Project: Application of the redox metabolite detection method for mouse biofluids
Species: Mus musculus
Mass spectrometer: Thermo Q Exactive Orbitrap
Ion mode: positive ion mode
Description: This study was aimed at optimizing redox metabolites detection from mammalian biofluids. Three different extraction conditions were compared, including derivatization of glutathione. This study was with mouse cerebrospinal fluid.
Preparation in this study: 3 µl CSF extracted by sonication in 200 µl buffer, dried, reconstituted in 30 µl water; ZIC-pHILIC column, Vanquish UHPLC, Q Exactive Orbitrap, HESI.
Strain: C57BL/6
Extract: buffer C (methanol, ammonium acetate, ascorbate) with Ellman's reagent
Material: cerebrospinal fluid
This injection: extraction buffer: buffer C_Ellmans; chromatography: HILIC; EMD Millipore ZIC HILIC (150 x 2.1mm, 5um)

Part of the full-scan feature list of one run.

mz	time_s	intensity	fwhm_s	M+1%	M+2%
436.341	132	2.9e5	184	-	-
235.089	132	2.5e5	13	-	-
163.031	132	2.1e5	15	-	-
166.042	132	2.1e5	16	-	-
189.046	132	2.0e5	15	-	-
115.054	132	1.9e5	13	-	-
252.078	132	1.8e5	12	-	-
152.026	132	1.5e5	13	-	-
241.093	133	2.1e5	12	-	-
448.290	133	1.6e5	194	-	-
165.010	133	1.5e5	13	-	-
216.195	133	1.4e5	10	-	-
226.180	135	9.0e5	9	14	-
289.248	135	3.5e5	9	-	-
238.199	135	2.9e5	13	-	-
244.190	136	7.0e5	9	-	-
476.305	136	1.4e5	12	-	-
224.083	138	4.1e7	12	13	32
74.096	138	2.0e7	10	-	-
207.057	138	7.6e6	13	12	35
254.094	138	3.5e6	19	12	33
179.062	138	1.8e6	16	13	36
516.008	138	2.0e5	9	26	-
432.279	138	1.9e5	10	38	-
388.253	139	3.4e5	10	-	-
206.073	139	1.8e5	13	-	-
222.067	139	1.6e5	15	-	-
225.081	139	1.5e5	12	-	-
212.164	141	1.8e5	12	-	-
193.143	141	1.4e5	13	-	-
135.101	142	4.6e6	9	8	-
344.227	142	4.6e5	9	17	-
89.060	142	4.0e5	9	-	-
152.128	142	3.6e5	10	-	-
73.065	142	3.1e5	12	-	-
117.091	142	2.5e5	10	-	-
300.201	145	5.1e5	6	-	-
222.031	145	3.3e5	6	-	-
283.174	145	2.9e5	7	-	-
325.970	145	2.9e5	7	-	-
328.232	145	2.4e5	6	-	-
415.967	145	1.5e5	9	-	-
535.022	147	1.1e6	7	24	9
299.032	147	3.3e5	7	-	-
309.253	147	1.8e5	17	-	-
192.159	148	5.3e6	9	9	-
239.148	148	1.5e6	6	12	2
239.066	148	1.1e6	8	7	-
284.206	148	5.6e5	6	-	-
256.175	148	3.4e5	6	-	-
284.196	148	3.0e5	67	14	-
198.149	148	1.4e5	6	-	-
74.096	153	1.8e7	22	-	-
240.078	153	4.9e6	15	13	33
195.122	154	4.2e6	14	8	-
240.180	157	7.1e5	14	11	-
427.959	157	3.4e5	17	15	10
383.995	157	2.8e5	14	-	-
237.105	157	2.4e5	17	-	-
221.110	159	1.3e7	18	12	4
212.149	159	2.3e5	14	-	-
407.268	159	2.2e5	172	-	-
211.180	159	1.5e5	73	-	-
167.081	160	1.4e5	13	-	-
181.026	162	1.8e5	10	-	-
281.222	166	2.1e5	16	-	-
125.071	166	2.0e5	25	-	-
74.096	168	1.4e7	18	-	-
514.931	168	1.9e5	24	-	-
386.977	169	1.7e5	15	-	-
268.960	172	8.1e5	39	-	-
151.096	174	5.1e6	14	6	-
168.123	174	1.2e6	14	7	-
196.154	174	3.5e5	14	-	-
170.045	174	1.6e5	15	-	-
267.206	175	1.6e5	19	-	-
417.020	181	2.5e5	21	-	-
415.042	181	1.4e5	27	-	-
144.982	183	7.5e5	21	5	45
169.097	183	1.6e5	15	-	-
208.154	184	1.6e5	15	-	-
155.081	186	5.6e5	18	9	-
504.887	186	1.7e5	16	-	-
253.190	187	8.1e5	19	16	-
505.981	193	9.9e5	21	23	18
123.055	193	8.4e5	13	6	-
472.915	193	1.7e5	19	-	-
154.050	196	1.5e5	13	-	-
74.096	198	1.2e7	25	-	-
477.949	198	3.5e6	31	-	-
153.066	198	6.1e5	16	7	-
190.107	198	2.0e5	95	-	-
498.879	198	1.4e5	21	-	-
482.905	201	5.1e5	28	18	-
479.944	202	5.8e5	30	-	-
478.952	202	5.5e5	33	-	-
910.848	202	2.4e5	19	43	39
900.857	204	2.6e5	13	42	28
502.040	204	2.3e5	21	26	-
474.008	205	1.5e7	19	18	12
466.906	205	1.3e6	22	19	19
878.876	207	1.7e6	16	38	31
532.014	207	1.6e5	19	-	-
74.096	208	7.6e6	28	5	-
450.932	211	8.3e6	21	16	11
873.920	211	7.5e5	16	37	37
523.955	211	1.4e5	18	-	-
445.977	212	7.2e7	31	17	12
410.940	212	7.8e5	32	-	-
239.175	214	2.0e6	20	14	-
846.903	214	5.3e5	15	36	30
121.039	214	2.4e5	23	-	-
445.945	215	4.7e5	31	-	-
445.952	215	2.5e5	29	-	-
428.951	215	1.5e5	29	-	-
411.943	218	1.4e5	29	-	-
167.081	220	3.6e5	19	9	-
449.967	220	3.3e5	26	19	-
139.050	220	2.0e5	26	-	-
841.947	220	1.6e5	16	26	-
149.071	220	1.6e5	13	-	-
185.092	221	5.0e6	16	10	-
113.071	227	3.0e5	16	-	-
74.096	233	5.3e6	9	-	-
118.122	234	1.9e5	19	-	-
150.112	236	2.8e5	19	-	-
491.982	237	2.1e5	67	-	-
135.101	240	4.8e5	10	-	-
74.096	242	5.1e6	10	-	-
257.076	246	2.0e5	35	-	-
136.062	247	1.7e5	19	-	-
268.103	249	3.1e6	19	10	-
180.086	255	2.7e5	45	-	-
442.036	261	2.2e6	48	17	-
417.003	261	1.6e6	36	15	-
810.979	261	1.2e6	36	-	-
414.028	261	7.1e5	20	-	-
474.009	261	3.0e5	6	-	-
379.971	261	2.1e5	36	-	-
221.110	261	2.0e5	6	-	-
415.037	261	1.5e5	39	-	-
414.042	262	3.8e5	29	-	-
396.979	262	2.5e5	31	-	-
414.005	265	1.2e8	36	18	8
378.968	265	1.2e6	36	-	-
811.974	265	7.2e5	35	37	14
809.976	266	3.2e6	36	-	-
135.101	268	4.9e5	13	-	-
417.996	268	1.7e5	34	-	-
413.968	269	2.6e5	36	-	-
444.030	269	1.7e5	47	33	-
413.959	269	1.4e5	6	-	-
74.096	271	4.3e6	25	-	-
383.993	271	1.3e5	15	-	-
220.118	274	5.3e6	12	9	1
398.976	274	1.3e6	9	14	12
355.005	274	4.2e5	12	11	9
143.081	274	1.6e5	20	-	-
337.030	275	3.0e5	21	18	-
418.961	277	7.1e6	51	15	8
297.180	278	1.8e5	16	19	-
74.096	281	5.2e6	16	-	-
814.932	282	2.1e6	67	37	23
129.104	282	7.6e5	6	-	-
434.935	282	6.9e5	63	-	-
450.933	282	3.5e5	49	-	-
114.066	285	1.3e6	18	5	-
474.009	285	1.9e5	71	20	12
166.086	288	1.4e6	9	-	-
176.113	296	7.2e6	21	-	-
129.105	296	3.6e6	19	-	-
166.086	296	2.1e6	15	10	-
120.081	296	1.3e6	19	9	-
128.101	296	2.5e5	21	-	-
175.110	299	5.4e5	19	-	-
74.096	300	4.3e6	19	-	-
158.117	300	2.3e5	22	-	-
135.101	310	5.1e5	69	-	-
88.076	310	2.7e5	24	-	-
201.087	310	1.7e5	44	-	-
74.096	315	4.7e6	15	-	-
137.046	315	4.4e6	21	6	-
182.104	315	1.5e5	19	-	-
836.914	319	4.5e5	80	36	-
159.028	319	2.3e5	19	-	-
139.119	325	1.1e6	7	-	-
173.092	327	2.5e5	21	9	-
545.460	328	1.8e5	259	-	-
74.096	334	4.3e6	7	-	-
139.119	334	1.7e6	9	-	-
144.102	336	3.7e5	18	7	-
448.363	336	3.0e5	211	-	-
132.102	337	3.1e5	25	6	-
139.119	339	1.8e6	6	-	-
74.096	341	4.0e6	15	-	-
204.123	352	5.7e5	19	11	-
440.943	352	2.6e5	62	18	-
416.000	352	2.0e5	6	-	-
446.981	352	1.4e5	6	-	-
137.046	353	1.6e6	12	-	-
